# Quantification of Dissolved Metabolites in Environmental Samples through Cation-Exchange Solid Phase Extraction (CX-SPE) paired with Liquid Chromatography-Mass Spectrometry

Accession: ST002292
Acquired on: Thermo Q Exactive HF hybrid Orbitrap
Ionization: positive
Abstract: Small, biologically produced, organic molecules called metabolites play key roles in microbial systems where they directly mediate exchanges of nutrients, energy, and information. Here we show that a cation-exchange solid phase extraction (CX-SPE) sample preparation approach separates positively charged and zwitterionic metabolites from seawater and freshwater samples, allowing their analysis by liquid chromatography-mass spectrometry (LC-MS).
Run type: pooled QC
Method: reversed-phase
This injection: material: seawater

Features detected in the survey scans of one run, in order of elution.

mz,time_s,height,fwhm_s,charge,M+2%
360.150,43,2.9e5,4,-,-
276.975,43,2.8e5,1,-,-
164.079,43,2.6e5,2,-,-
204.104,43,2.0e5,1,-,-
291.130,43,1.9e5,4,-,-
375.037,43,1.8e5,2,-,-
105.104,43,1.8e5,2,-,-
126.022,43,1.6e5,4,-,-
525.855,43,1.3e5,1,-,-
222.999,43,1.3e5,5,-,-
186.185,43,9.6e4,3,-,-
317.056,43,4.8e5,4,-,-
147.118,43,3.5e5,2,-,-
163.110,43,2.4e5,2,-,-
262.146,43,1.5e5,2,-,-
367.060,43,1.3e5,2,-,-
97.076,44,4.9e5,4,-,-
345.078,44,4.5e5,4,-,-
144.078,44,3.4e5,3,-,-
235.165,44,2.9e5,2,-,-
122.071,44,2.7e5,3,-,-
139.112,44,2.0e5,6,-,-
379.122,44,1.3e5,3,-,-
101.079,44,1.2e5,8,-,-
153.127,44,1.1e5,1,-,-
139.030,44,9.3e4,2,-,-
168.991,44,7.7e4,2,-,-
269.062,44,5.8e5,4,-,-
212.074,44,4.3e5,22,-,-
291.044,44,2.5e5,2,-,-
274.090,44,1.9e5,2,-,-
134.033,44,1.6e5,3,-,-
337.153,44,1.2e5,3,-,-
172.153,44,1.1e5,4,-,-
133.052,44,1.0e5,3,-,-
346.009,44,9.6e4,2,-,-
159.011,44,9.5e4,2,-,-
108.081,44,7.8e4,2,-,-
274.122,44,4.7e5,4,-,-
254.073,44,3.5e5,2,-,-
193.004,44,3.3e5,5,-,-
252.971,44,3.2e5,4,-,-
91.055,44,2.8e5,7,-,-
160.023,44,2.8e5,24,-,-
170.096,44,2.6e5,11,-,-
227.954,44,2.5e5,6,-,-
230.085,44,2.0e5,7,-,-
115.076,44,1.8e5,6,-,-
232.027,44,1.8e5,4,-,-
218.150,44,1.8e5,2,-,-
259.005,44,1.5e5,3,-,-
223.094,44,1.4e5,2,-,-
111.081,44,1.3e5,10,-,-
99.092,44,1.3e5,2,-,-
180.989,44,1.2e5,2,-,-
99.081,44,9.7e4,3,-,-
114.066,45,2.6e5,4,-,-
113.054,45,2.3e5,5,-,-
125.130,45,2.0e5,3,-,-
298.090,45,1.6e5,3,-,-
170.079,45,1.3e5,3,-,-
103.062,45,1.3e5,3,-,-
99.045,45,1.2e5,4,-,-
129.091,45,1.1e5,4,-,-
354.012,45,1.1e5,2,-,-
136.022,45,5.7e5,5,-,-
361.016,45,3.6e5,3,-,-
98.985,45,3.5e5,3,-,-
97.005,45,2.6e5,3,-,-
201.976,45,2.3e5,2,-,-
185.006,45,1.6e5,6,-,-
186.956,45,1.6e5,2,-,-
109.102,45,1.5e5,5,-,-
136.043,45,1.5e5,4,-,-
215.016,45,1.3e5,2,-,-
498.000,45,1.2e5,2,-,-
221.059,45,1.1e5,1,-,-
425.177,45,4.2e5,4,-,-
613.159,45,2.9e5,2,-,-
129.102,45,2.6e5,3,-,-
204.033,45,1.8e5,4,-,-
134.118,45,1.5e5,3,-,-
174.993,45,6.2e5,6,-,-
202.014,45,5.3e5,6,-,-
217.148,45,4.6e5,2,-,-
100.937,45,3.1e5,4,-,-
107.086,45,2.3e5,15,-,-
142.004,45,1.9e5,140,-,-
306.075,45,1.7e5,2,-,-
516.011,45,1.3e5,3,-,-
136.018,45,1.3e5,3,-,-
138.137,45,1.1e5,3,-,-
115.087,45,9.0e4,3,-,-
146.998,45,9.0e4,4,-,-
312.117,46,4.4e5,2,-,-
266.123,46,4.1e5,2,-,-
321.078,46,4.1e5,3,-,-
173.043,46,3.1e5,7,-,-
137.971,46,2.8e5,6,-,-
283.148,46,2.7e5,3,-,-
131.082,46,2.2e5,5,-,-
234.097,46,2.1e5,5,-,-
447.159,46,2.0e5,5,-,-
247.014,46,1.5e5,3,-,-
163.001,46,1.3e5,6,-,-
172.097,46,1.2e5,4,-,-
135.080,46,8.3e4,3,-,-
217.089,46,5.1e5,158,-,-
188.092,46,4.6e5,4,-,-
139.143,46,4.3e5,3,-,-
181.643,46,3.7e5,3,-,-
201.009,46,2.6e5,5,-,-
211.105,46,2.0e5,2,-,-
297.968,46,1.9e5,3,-,-
356.059,46,1.7e5,4,-,-
173.014,46,1.7e5,4,-,-
308.091,46,1.7e5,8,-,-
176.959,46,1.6e5,2,-,-
208.955,46,1.5e5,5,-,-
214.902,46,1.4e5,5,-,-
261.981,46,1.4e5,3,-,-
116.977,46,1.1e5,9,-,-
256.941,46,1.1e5,4,-,-
150.965,46,9.8e4,4,-,-
125.060,46,8.1e4,3,-,-
231.971,46,7.1e5,3,-,-
199.975,46,4.8e5,6,-,-
216.020,46,4.0e5,6,-,-
180.383,46,3.6e5,3,-,-
113.071,46,3.1e5,4,-,-
223.036,46,3.0e5,5,-,-
165.988,46,2.5e5,5,-,-
142.071,46,2.3e5,4,-,-
147.031,46,2.0e5,8,-,-
100.025,46,1.9e5,3,-,-
174.015,46,1.9e5,3,-,-
194.966,46,1.8e5,5,-,-
247.943,46,1.7e5,5,-,-
164.030,46,1.7e5,2,-,-
199.997,46,1.6e5,6,-,-
147.034,46,1.6e5,3,-,-
239.951,46,1.5e5,3,-,-
213.282,46,1.5e5,5,-,-
115.948,46,1.3e5,4,-,-
104.968,46,1.2e5,4,-,-
209.965,46,1.2e5,8,-,-
90.038,46,1.2e5,2,-,-
159.055,46,1.1e5,6,-,-
134.003,46,1.1e5,2,-,-
169.960,46,1.1e5,8,-,-
217.118,46,1.0e5,4,-,-
187.996,46,8.3e4,4,-,-
102.055,47,6.9e5,3,-,-
149.038,47,6.3e5,3,-,-
166.053,47,5.8e5,6,-,-
279.493,47,4.2e5,2,-,-
266.075,47,4.2e5,2,-,-
139.058,47,3.0e5,5,-,-
181.642,47,2.9e5,3,-,-
122.547,47,2.7e5,6,-,-
162.045,47,2.5e5,2,-,-
141.051,47,2.5e5,7,-,-
165.034,47,2.2e5,4,-,-
208.039,47,2.1e5,7,-,-
111.021,47,2.1e5,3,-,-
293.491,47,1.8e5,1,-,-
249.937,47,1.7e5,4,-,-
147.115,47,1.6e5,2,-,-
225.996,47,1.6e5,5,-,-
549.972,47,1.4e5,3,-,-
272.997,47,1.4e5,2,-,-
384.159,47,1.4e5,3,-,-
94.046,47,1.2e5,9,-,-
152.036,47,1.1e5,7,-,-
156.984,47,1.1e5,6,-,-
140.642,47,9.9e4,2,-,-
250.991,47,9.9e4,6,-,-
182.947,47,8.0e4,3,-,-
97.008,47,6.8e5,4,-,-
202.993,47,6.2e5,3,-,-
200.076,47,4.6e5,2,-,-
172.019,47,4.1e5,7,-,-
340.155,47,3.0e5,3,-,-
133.032,47,2.4e5,5,-,-
144.024,47,2.2e5,6,-,-
188.050,47,2.2e5,3,-,-
268.086,47,2.1e5,3,-,-
136.062,47,2.1e5,5,-,-
164.067,47,1.9e5,6,-,-
95.024,47,1.8e5,2,-,-
160.007,47,1.6e5,8,-,-
110.009,47,1.6e5,5,-,-
200.972,47,1.4e5,9,-,-
169.122,47,1.4e5,11,-,-
144.037,47,1.3e5,4,-,-
165.009,47,1.3e5,5,-,-
125.096,47,1.3e5,11,-,-
195.027,47,1.3e5,2,-,-
115.051,47,1.2e5,3,-,-
233.967,47,1.2e5,7,-,-
192.123,47,1.2e5,7,-,-
122.097,47,1.1e5,10,-,-
292.079,47,1.0e5,4,-,-
171.959,47,9.4e4,6,-,-
125.071,47,9.2e4,6,-,-
268.146,47,6.3e5,3,-,-
315.095,47,5.7e5,3,-,-
132.004,47,4.6e5,8,-,-
174.034,47,4.4e5,2,-,-
172.956,47,4.0e5,9,-,-
106.992,47,3.3e5,10,-,-
202.029,47,3.0e5,4,-,-
161.050,47,2.8e5,5,-,-
210.019,47,1.8e5,2,-,-
153.055,47,1.6e5,14,-,-
175.108,47,1.4e5,6,-,-
151.950,47,1.4e5,11,-,-
196.048,47,1.4e5,7,-,-
134.039,47,1.3e5,2,-,-
157.047,47,1.3e5,7,-,-
190.029,47,1.1e5,7,-,-
109.040,47,1.1e5,4,-,-
219.029,47,1.0e5,2,-,-
320.074,48,2.4e5,7,-,-
397.020,48,2.3e5,3,-,-
222.961,48,1.8e5,4,-,-
156.024,48,1.6e5,2,-,-
172.038,48,1.3e5,6,-,-
228.105,48,1.2e5,10,-,-
110.522,48,1.2e5,7,-,-
186.112,48,1.1e5,2,-,-
165.994,48,8.3e4,1,-,-
369.152,48,5.7e5,2,1,-
251.125,48,4.6e5,2,-,-
111.039,48,4.3e5,6,-,-
201.033,48,3.2e5,5,-,-
131.011,48,2.5e5,8,-,-
330.059,48,2.1e5,8,-,-
415.031,48,1.7e5,3,-,-
193.989,48,1.5e5,7,-,-
174.087,48,1.5e5,4,-,-
487.179,48,1.3e5,2,-,-
409.013,48,1.1e5,4,-,-
317.091,48,1.0e5,5,-,-
431.001,48,1.0e5,3,-,-
577.967,48,8.6e4,3,-,-
222.134,48,8.4e4,3,-,-
218.529,48,6.7e5,3,-,-
159.006,48,6.0e5,8,-,-
413.035,48,4.6e5,3,-,-
125.003,48,4.0e5,9,-,-
432.029,48,3.8e5,4,-,-
163.133,48,2.5e5,41,-,-
177.033,48,2.2e5,5,-,-
162.034,48,1.7e5,5,-,-
266.133,48,1.5e5,3,-,-
155.054,48,1.4e5,6,-,-
115.964,48,1.3e5,4,-,-
437.008,48,1.3e5,3,-,-
168.565,48,1.2e5,5,-,-
294.000,48,1.0e5,5,-,-
608.089,48,1.0e5,6,-,-
166.029,48,1.0e5,3,-,-
279.029,48,9.5e4,6,-,-
146.039,48,9.4e4,6,-,-
179.064,48,8.6e4,2,-,-
156.991,48,8.4e4,6,-,-
216.518,49,6.3e5,4,2,-
225.523,49,5.5e5,4,2,-
423.019,49,4.5e5,3,-,-
395.024,49,3.3e5,3,-,-
705.104,49,2.4e5,2,-,-
100.040,49,2.2e5,7,-,-
365.035,49,2.2e5,2,-,-
230.037,49,1.8e5,3,-,-
285.996,49,1.7e5,4,-,-
229.043,49,1.6e5,2,-,-
248.513,49,1.0e5,2,-,-
166.086,49,1.0e5,2,-,-
91.028,49,8.6e4,3,-,-
276.108,49,4.0e5,4,-,-
232.527,49,3.4e5,3,-,-
171.084,49,1.7e5,2,-,-
169.977,49,1.4e5,8,-,-
441.030,49,1.2e5,3,-,-
223.988,49,1.2e5,9,-,-
188.128,49,1.0e5,5,-,-
131.075,49,9.9e4,7,-,-
198.037,49,9.9e4,2,-,-
119.086,49,8.7e4,5,-,-
130.050,49,7.0e5,3,-,-
97.008,49,6.1e5,2,-,-
171.993,49,2.7e5,8,-,-
99.532,49,2.2e5,6,-,-
221.018,49,1.9e5,5,-,-
173.092,49,1.9e5,8,-,-
224.504,49,1.1e5,4,-,-
171.006,49,1.1e5,5,-,-
221.059,49,1.1e5,4,-,-
158.045,49,1.1e5,2,-,-
148.977,49,2.6e5,7,-,-
316.100,49,2.0e5,3,-,-
130.967,49,1.8e5,10,-,-
185.023,49,1.5e5,6,-,-
230.096,49,1.1e5,2,-,-
131.930,49,1.1e5,8,-,-
152.118,49,1.1e5,2,-,-
152.995,49,1.1e5,9,-,-
103.087,49,1.0e5,4,-,-
246.091,50,5.6e5,4,-,-
294.118,50,3.6e5,3,-,-
266.042,50,2.9e5,5,-,-
155.082,50,2.7e5,4,-,-
153.033,50,1.2e5,10,-,-
493.122,50,9.7e4,4,-,-
186.185,50,9.5e4,6,-,-
219.047,50,3.6e5,10,-,-
174.953,50,1.2e5,9,-,-
240.026,50,1.1e5,3,-,-
214.069,50,2.5e5,2,-,-
192.160,50,1.7e5,4,-,-
339.069,50,1.5e5,7,-,-
139.982,50,9.8e4,6,-,-
479.046,50,9.4e4,2,-,-
145.000,50,8.2e4,3,-,-
188.062,51,6.8e5,7,2,-
102.536,51,2.6e5,7,-,-
164.062,51,2.0e5,3,-,-
114.972,51,1.9e5,129,-,-
255.056,51,1.6e5,4,-,-
141.091,51,1.1e5,5,-,-
129.979,51,1.1e5,7,-,-
273.127,51,9.4e4,4,-,-
236.985,51,8.8e4,5,-,-
264.012,51,8.8e4,4,-,-
157.083,51,7.6e4,2,-,-
199.988,51,3.4e5,6,-,-
218.975,51,2.2e5,7,-,-
213.282,51,1.5e5,2,-,-
214.902,51,1.4e5,2,-,-
141.508,51,1.2e5,2,-,-
493.034,51,7.7e4,4,-,-
129.052,51,6.6e5,7,-,-
128.951,51,2.4e5,7,-,-
167.549,51,1.8e5,8,-,-
107.071,51,1.5e5,7,-,-
112.018,51,9.4e4,5,-,-
176.972,52,2.1e5,7,-,-
191.023,52,1.4e5,6,-,-
162.007,52,1.3e5,7,-,-
99.081,52,1.2e5,7,-,-
117.025,52,1.2e5,4,-,-
153.949,52,9.5e4,9,-,-
312.117,52,8.3e4,3,-,-
186.956,52,2.8e5,6,-,-
98.091,52,2.4e5,2,-,-
99.513,52,1.7e5,9,-,-
124.097,52,1.6e5,6,-,-
172.977,52,8.9e4,6,-,-
102.531,52,8.4e4,2,-,-
195.959,52,1.3e5,6,-,-
386.085,52,9.6e4,3,-,-
164.062,53,5.6e5,2,-,-
140.068,53,4.3e5,3,-,-
282.147,53,4.2e5,2,-,-
134.987,53,1.9e5,8,-,-
370.056,53,1.8e5,2,-,-
223.097,53,1.7e5,58,-,-
165.046,53,1.6e5,2,-,-
111.969,53,1.5e5,9,-,-
199.127,53,1.4e5,3,-,-
180.984,53,1.1e5,4,-,-
252.046,53,7.7e4,2,-,-
229.072,53,7.6e4,5,-,-
97.008,53,5.5e5,2,-,-
99.056,53,5.3e5,2,-,-
126.092,53,2.1e5,5,-,-
210.058,53,1.8e5,79,-,-
295.006,53,1.6e5,2,-,-
306.076,53,1.1e5,1,-,-
156.040,53,9.0e4,2,-,-
219.047,53,4.7e5,100,-,-
286.159,53,2.2e5,1,-,-
120.981,53,1.9e5,3,-,-
90.948,53,1.7e5,3,-,-
149.940,53,1.6e5,9,-,-
289.097,53,1.4e5,1,-,-
240.996,53,1.2e5,3,-,-
284.002,53,1.1e5,4,-,-
209.024,53,6.1e5,3,-,-
134.118,53,4.8e5,2,-,-
186.991,53,3.5e5,2,-,-
205.002,53,2.8e5,2,-,-
173.003,53,2.8e5,5,-,-
184.046,53,2.4e5,3,-,-
228.018,53,2.2e5,3,-,-
356.011,53,1.9e5,2,-,-
103.018,53,1.5e5,1,-,-
237.075,53,1.2e5,3,-,-
360.033,53,1.0e5,2,-,-
